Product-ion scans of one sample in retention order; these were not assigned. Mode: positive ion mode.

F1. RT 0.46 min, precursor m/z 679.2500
{337.1040;59 / 338.1043;8 / 365.1353;100 / 366.1387;32 / 367.1469;4}

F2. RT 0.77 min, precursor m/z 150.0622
{77.0405;20 / 90.9498;5 / 95.0493;34 / 105.0348;100 / 106.0446;6}

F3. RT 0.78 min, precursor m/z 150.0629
{77.0402;14 / 95.0496;28 / 105.0369;100 / 106.0401;14}

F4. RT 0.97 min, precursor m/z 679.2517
{183.0973;3 / 337.0283;3 / 337.1039;52 / 338.1085;8 / 365.1358;100 / 366.1409;23 / 367.1425;4}

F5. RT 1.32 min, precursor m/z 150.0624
{77.0402;18 / 95.0481;26 / 105.0007;5 / 105.0352;100}

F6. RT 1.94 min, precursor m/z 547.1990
{233.0770;12 / 337.1044;100 / 338.1082;19 / 339.1130;3}

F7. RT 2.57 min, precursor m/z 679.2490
{337.1053;38 / 338.1086;9 / 365.1380;100 / 366.1373;14}

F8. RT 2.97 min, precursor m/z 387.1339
{140.0692;10 / 193.0376;4 / 195.0317;7 / 213.0443;41 / 214.0467;5 / 231.0544;100 / 232.0601;7 / 249.0647;95 / 250.0715;10 / 387.1375;6}

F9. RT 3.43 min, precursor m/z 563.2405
{227.0608;4 / 245.0706;14 / 247.0948;6 / 263.0815;26 / 267.1578;6 / 285.1343;4 / 301.0966;39 / 302.1007;7 / 305.1340;3 / 319.1076;100 / 320.1104;18 / 321.1219;3 / 337.1084;5 / 338.1125;3 / 563.2395;7}

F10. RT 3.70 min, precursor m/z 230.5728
{77.0406;6 / 95.0502;9 / 105.0350;100 / 106.0375;10 / 149.0604;63 / 150.0638;11 / 160.9918;11 / 163.0292;4 / 179.0027;27 / 197.0133;44 / 198.0167;3 / 215.0237;60 / 216.0272;5}

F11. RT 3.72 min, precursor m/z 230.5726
{77.0404;7 / 95.0501;10 / 105.0348;100 / 106.0384;12 / 117.0026;3 / 149.0604;57 / 150.0635;10 / 160.9922;11 / 163.0285;4 / 179.0026;25 / 181.0392;4 / 197.0132;42 / 198.0162;4 / 215.0238;65 / 216.0265;6}

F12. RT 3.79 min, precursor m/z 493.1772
{151.0378;4 / 179.0030;4 / 181.0513;7 / 197.0125;8 / 215.0246;14 / 249.0455;4 / 257.1061;4 / 267.0564;21 / 275.1196;4 / 283.0875;19 / 283.1532;3 / 284.0916;3 / 285.0261;3 / 285.0661;29 / 301.0982;100 / 302.1011;15 / 303.0330;16 / 319.1096;27 / 320.1130;5 / 493.1774;4}

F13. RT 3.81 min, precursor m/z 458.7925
{89.0608;67 / 102.0685;12 / 105.0348;16 / 111.0745;7 / 124.0855;10 / 131.0706;7 / 133.0866;65 / 149.0611;13 / 150.0616;6 / 155.1006;8 / 177.1126;24 / 197.0128;10 / 215.0244;17 / 230.0588;9 / 233.0808;100 / 238.0838;7 / 247.0571;10 / 247.0981;9 / 249.1516;10 / 251.1313;14 / 251.1647;33 / 267.0527;7 / 285.0635;10 / 289.1023;5 / 456.2419;6 / 457.2320;7}

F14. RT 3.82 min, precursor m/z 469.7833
{89.0616;100 / 102.0681;14 / 105.0327;15 / 124.0831;13 / 133.0856;86 / 134.0924;16 / 144.0779;47 / 146.0939;10 / 149.0582;13 / 166.0911;12 / 177.1125;62 / 215.0207;10 / 218.0987;33 / 221.1404;13 / 233.0804;47 / 251.0761;16 / 259.0909;12 / 261.1102;100 / 262.1178;20 / 263.1256;13 / 267.0520;10 / 277.0989;14 / 285.0689;17 / 301.0997;12 / 447.2327;14 / 467.1919;9 / 467.2648;72 / 468.2324;14 / 468.2697;15}

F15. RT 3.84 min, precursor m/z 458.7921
{73.0301;4 / 89.0620;11 / 102.0688;5 / 124.0793;4 / 131.0656;3 / 133.0870;24 / 134.0911;4 / 149.0574;5 / 177.1099;8 / 181.0385;4 / 197.0131;4 / 215.0240;8 / 232.0627;4 / 233.0790;100 / 234.0820;7 / 247.0991;5 / 249.1479;23 / 251.1345;5 / 263.0803;7 / 285.0655;7 / 289.1005;4 / 302.1021;4 / 421.1585;4}

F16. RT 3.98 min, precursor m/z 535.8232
{80.0574;10 / 89.0612;57 / 102.0682;29 / 103.0408;8 / 124.0823;30 / 133.0868;100 / 144.0763;19 / 155.1005;11 / 166.0938;14 / 177.1117;47 / 181.0402;8 / 188.1087;8 / 205.0865;8 / 221.1413;10 / 233.0807;10 / 237.1097;8 / 261.1061;10 / 265.1069;9 / 277.0951;16 / 284.1377;8 / 323.1493;8 / 323.1972;9 / 325.1280;84 / 326.1313;16 / 337.1029;35 / 513.2758;9 / 533.2682;8}

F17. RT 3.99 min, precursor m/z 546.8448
{89.0612;5 / 133.0858;8 / 177.1132;3 / 233.0800;16 / 337.1071;100 / 338.1105;19}

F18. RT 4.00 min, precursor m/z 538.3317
{80.0554;17 / 89.0609;58 / 102.0689;12 / 123.0833;13 / 124.0792;25 / 133.0869;100 / 146.0962;18 / 149.0596;16 / 155.0968;12 / 177.1127;57 / 181.0533;12 / 230.0646;23 / 233.0763;14 / 243.0923;31 / 259.0825;12 / 261.1025;40 / 267.0573;11 / 277.0918;24 / 285.0660;13 / 325.1260;45 / 325.1689;12 / 329.1344;11 / 337.1076;36 / 339.1140;11 / 349.1560;10 / 535.2924;54 / 535.7946;18 / 536.2988;18}

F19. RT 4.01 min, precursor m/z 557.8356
{80.0549;7 / 89.0608;36 / 102.0709;13 / 124.0801;16 / 133.0863;100 / 144.0768;35 / 146.0963;10 / 149.0569;10 / 165.0915;6 / 166.0923;17 / 177.1135;50 / 221.1395;18 / 233.0808;10 / 241.0744;5 / 259.0905;12 / 262.1289;6 / 277.1020;16 / 319.1514;5 / 337.1057;9 / 347.1479;10 / 347.1850;8 / 349.1111;6 / 349.1656;14 / 349.2053;14 / 350.1649;8 / 555.1902;8 / 555.3429;6}

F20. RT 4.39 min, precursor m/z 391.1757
{83.0902;8 / 97.1030;9 / 107.0857;8 / 125.0583;8 / 125.0962;10 / 131.0859;10 / 149.0594;13 / 149.0924;16 / 157.0853;8 / 165.0951;7 / 189.1109;11 / 217.1462;13 / 231.1205;18 / 232.1244;7 / 233.0748;8 / 245.1390;23 / 285.0714;9 / 373.2192;9 / 389.1932;34 / 391.1764;100}

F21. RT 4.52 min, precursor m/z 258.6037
{95.0501;4 / 105.0341;100 / 106.0377;9 / 160.9910;7 / 163.0761;44 / 164.0790;6 / 179.0026;19 / 197.0131;28 / 215.0235;39 / 216.0269;4}

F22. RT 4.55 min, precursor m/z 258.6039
{95.0496;3 / 105.0341;100 / 106.0383;10 / 160.9921;6 / 163.0759;36 / 164.0790;6 / 179.0027;15 / 197.0129;25 / 215.0240;36}

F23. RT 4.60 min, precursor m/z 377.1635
{105.0337;18 / 145.0699;9 / 154.0755;3 / 160.9915;8 / 179.0024;22 / 191.0599;9 / 197.0125;40 / 197.0836;24 / 206.0889;11 / 209.0689;12 / 215.0232;62 / 216.0267;4 / 233.0334;4 / 255.0553;6 / 258.1019;100 / 259.1057;5 / 277.0762;8 / 295.0861;47 / 296.0898;7 / 313.0968;26 / 314.1002;4}

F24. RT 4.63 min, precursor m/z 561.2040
{160.9919;4 / 179.0011;11 / 197.0120;19 / 215.0229;27 / 255.0539;5 / 261.1103;10 / 277.0758;7 / 295.0867;44 / 296.0898;6 / 313.0964;51 / 314.1003;6 / 323.0814;100 / 323.1794;3 / 324.0840;18 / 341.0913;73 / 342.0940;12 / 399.1130;3 / 515.2004;3}

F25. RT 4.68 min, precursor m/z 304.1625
{83.0850;6 / 105.0328;32 / 149.0584;7 / 160.9913;20 / 173.0510;7 / 179.0027;38 / 191.0578;14 / 197.0129;55 / 198.0159;5 / 207.0534;8 / 209.0665;5 / 211.0669;4 / 213.0779;9 / 215.0237;100 / 216.0247;9 / 217.0757;6 / 229.0776;7 / 231.0903;28 / 232.0934;5 / 233.0345;5 / 233.0849;7 / 243.0938;7 / 247.0848;22 / 251.0913;9 / 253.1104;8 / 257.1098;5 / 261.0996;10 / 269.1058;59 / 270.1103;7 / 271.1214;11 / 273.1010;7 / 287.1172;70 / 288.1173;14 / 295.0853;19}

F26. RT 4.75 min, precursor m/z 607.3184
{163.0754;3 / 229.0718;5 / 247.0857;6 / 261.1077;14 / 262.1147;4 / 269.1043;7 / 287.1187;9 / 337.1043;3 / 351.1818;12 / 365.1379;16 / 366.1410;18 / 367.1448;9 / 367.2085;5 / 369.1010;4 / 369.1972;48 / 370.2011;10 / 385.1945;4 / 387.2065;100 / 388.2127;18 / 389.2090;7 / 605.3670;4 / 607.3135;14}

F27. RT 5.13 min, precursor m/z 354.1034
{135.0426;36 / 149.0576;43 / 183.1138;30 / 197.0112;40 / 215.0231;27 / 265.1412;39 / 267.1178;27 / 285.0529;21 / 354.0985;100}

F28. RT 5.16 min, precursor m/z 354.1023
{95.0505;55 / 121.0286;94 / 149.0594;68 / 179.0039;65 / 197.0098;90 / 267.1246;79 / 354.1033;100}

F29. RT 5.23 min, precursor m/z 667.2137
{227.1430;12 / 245.1529;3 / 287.1634;5 / 335.1826;9 / 335.2190;7 / 337.1042;96 / 338.1051;21 / 353.0988;100 / 354.1030;18 / 355.1085;3 / 429.1822;4 / 489.2074;5 / 549.2302;9 / 609.2531;23 / 610.2561;7 / 622.0295;5}

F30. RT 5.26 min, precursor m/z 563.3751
{111.0805;1 / 125.0551;1 / 125.1008;1 / 143.0739;1 / 157.0914;1 / 165.0889;1 / 183.1160;1 / 201.1292;1 / 213.1116;1 / 227.1261;2 / 233.0775;1 / 261.1040;2 / 321.1337;1 / 321.1649;1 / 323.1786;2 / 337.1063;2 / 338.1108;1 / 351.2054;1 / 353.0990;8 / 353.1955;2 / 354.1042;2 / 355.1959;1 / 371.1737;2 / 373.1826;1 / 383.2143;1 / 445.2533;1 / 505.3059;1 / 507.2458;1 / 561.3350;6 / 563.3748;100}

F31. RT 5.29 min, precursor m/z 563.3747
{105.0702;1 / 125.0988;1 / 226.0666;1 / 227.1256;4 / 261.1064;3 / 286.0974;1 / 323.1815;2 / 337.1015;1 / 351.1809;1 / 351.2159;1 / 353.0983;3 / 353.1735;1 / 353.2011;1 / 355.1850;1 / 371.2036;1 / 373.1974;1 / 415.2414;1 / 447.2743;1 / 561.3371;5 / 563.3746;100}

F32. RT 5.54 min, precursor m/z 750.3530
{129.0681;5 / 143.0838;6 / 155.0848;5 / 167.0838;5 / 169.0997;8 / 181.0984;7 / 187.1073;8 / 195.1152;22 / 199.1113;7 / 211.1484;18 / 235.1448;9 / 253.1558;78 / 254.1632;17 / 271.1679;8 / 313.1780;54 / 314.1772;14 / 331.1847;6 / 351.1790;5 / 365.1332;8 / 369.1910;6 / 373.1975;24 / 409.1607;23 / 409.2482;7 / 411.2814;5 / 433.2274;6 / 455.1992;12 / 493.2456;9 / 515.2188;16 / 553.2514;8 / 575.2438;25 / 613.2946;5 / 635.2623;49 / 636.2770;5 / 651.2548;5 / 695.2828;100 / 696.2879;14}

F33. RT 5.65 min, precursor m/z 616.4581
{89.0585;9 / 99.0799;10 / 117.0899;23 / 125.0956;11 / 149.0582;13 / 171.1049;9 / 175.1331;18 / 227.1267;17 / 261.1063;56 / 262.1091;9 / 303.1177;52 / 304.1227;18 / 307.0921;16 / 331.9547;13 / 337.1000;65 / 338.1046;15 / 351.9590;15 / 379.1107;35 / 379.2076;14 / 393.9704;39 / 397.2283;10 / 409.1540;19 / 411.9775;11 / 413.2144;17 / 413.9728;17 / 415.9613;13 / 455.9814;42 / 457.9775;11 / 475.9919;30 / 477.9884;45 / 540.0035;100 / 558.0116;49 / 583.3067;12 / 613.2973;16 / 613.3428;22 / 614.3618;10}

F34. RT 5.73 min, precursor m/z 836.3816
{95.0463;12 / 131.0784;5 / 143.0867;8 / 167.0998;5 / 169.0968;8 / 195.1151;5 / 199.1051;5 / 213.1265;6 / 221.1300;18 / 237.1650;11 / 261.1579;6 / 279.1705;62 / 280.1743;10 / 297.1802;7 / 339.1935;78 / 340.1986;21 / 357.2104;6 / 399.2152;41 / 400.2137;8 / 417.2197;5 / 459.2294;13 / 481.2122;6 / 494.1975;5 / 519.2565;22 / 541.2253;10 / 579.2701;11 / 601.2481;8 / 639.2939;11 / 661.2761;28 / 662.2952;7 / 699.3085;5 / 700.3102;6 / 721.3030;56 / 722.3011;7 / 781.3210;100 / 782.3207;23}

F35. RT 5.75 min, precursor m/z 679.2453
{189.1087;3 / 291.1539;3 / 335.2178;9 / 337.1010;60 / 337.2323;6 / 338.1045;15 / 349.1971;3 / 351.2208;3 / 363.1750;4 / 365.1320;100 / 365.2241;5 / 366.1358;25 / 367.1360;5 / 367.1857;6 / 368.2122;3 / 369.0891;4 / 369.1847;4 / 381.1232;4 / 385.1783;4 / 437.1841;5 / 438.1914;10 / 677.3115;3 / 677.3507;6 / 677.3832;5}

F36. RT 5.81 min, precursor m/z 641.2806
{149.0625;4 / 161.0928;5 / 189.1122;6 / 227.1234;43 / 228.1315;11 / 245.0657;10 / 246.0689;5 / 263.0812;24 / 295.2227;7 / 301.0927;10 / 319.1053;5 / 324.1360;4 / 331.1867;4 / 335.2125;10 / 337.0988;12 / 337.2327;10 / 369.1887;5 / 397.1454;4 / 403.1835;5 / 415.1598;10 / 453.1754;82 / 454.1798;19 / 469.2296;5 / 471.1867;43 / 472.1894;11 / 623.2562;4 / 639.3410;16 / 641.2792;100}

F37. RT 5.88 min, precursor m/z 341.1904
{95.0854;7 / 105.0323;100 / 105.0705;7 / 107.0840;5 / 109.0986;6 / 119.0869;7 / 121.0970;5 / 129.0671;5 / 163.0713;68 / 179.0651;5 / 259.1692;5 / 285.1319;8 / 341.1891;52}

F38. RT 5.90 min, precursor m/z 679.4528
{321.1136;1 / 335.2141;5 / 337.1009;15 / 338.1036;3 / 351.1558;1 / 363.1176;6 / 364.1290;1 / 365.1312;35 / 365.2299;2 / 366.1353;8 / 367.1467;2 / 367.2016;5 / 367.2414;2 / 368.2093;1 / 369.1773;2 / 381.1300;3 / 383.1706;1 / 385.1758;1 / 677.3297;1 / 677.4321;2 / 679.4528;100}

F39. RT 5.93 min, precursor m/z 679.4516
{163.0715;1 / 227.1273;2 / 245.0457;1 / 335.2146;4 / 336.2230;2 / 337.1012;15 / 337.2314;1 / 338.0996;4 / 349.1432;2 / 351.1592;2 / 363.1164;2 / 363.2092;1 / 365.1317;34 / 365.2242;3 / 366.1343;9 / 367.1643;3 / 367.2046;8 / 368.2113;2 / 369.1902;2 / 381.1339;3 / 677.3693;1 / 677.4264;2 / 679.4520;100}

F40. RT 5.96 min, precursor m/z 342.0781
{95.0480;5 / 105.0328;100 / 106.0356;7 / 149.0578;77 / 150.0613;7 / 150.9825;18 / 163.0723;6 / 168.9920;8 / 176.9965;6 / 194.9724;5 / 195.0072;11 / 212.9812;21 / 214.9806;4 / 220.9865;5 / 230.9912;6 / 238.9967;24 / 240.0003;3 / 265.0090;7 / 283.0223;24 / 284.0266;4 / 285.0217;4}

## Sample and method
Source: Homo sapiens
MS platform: maXis
Study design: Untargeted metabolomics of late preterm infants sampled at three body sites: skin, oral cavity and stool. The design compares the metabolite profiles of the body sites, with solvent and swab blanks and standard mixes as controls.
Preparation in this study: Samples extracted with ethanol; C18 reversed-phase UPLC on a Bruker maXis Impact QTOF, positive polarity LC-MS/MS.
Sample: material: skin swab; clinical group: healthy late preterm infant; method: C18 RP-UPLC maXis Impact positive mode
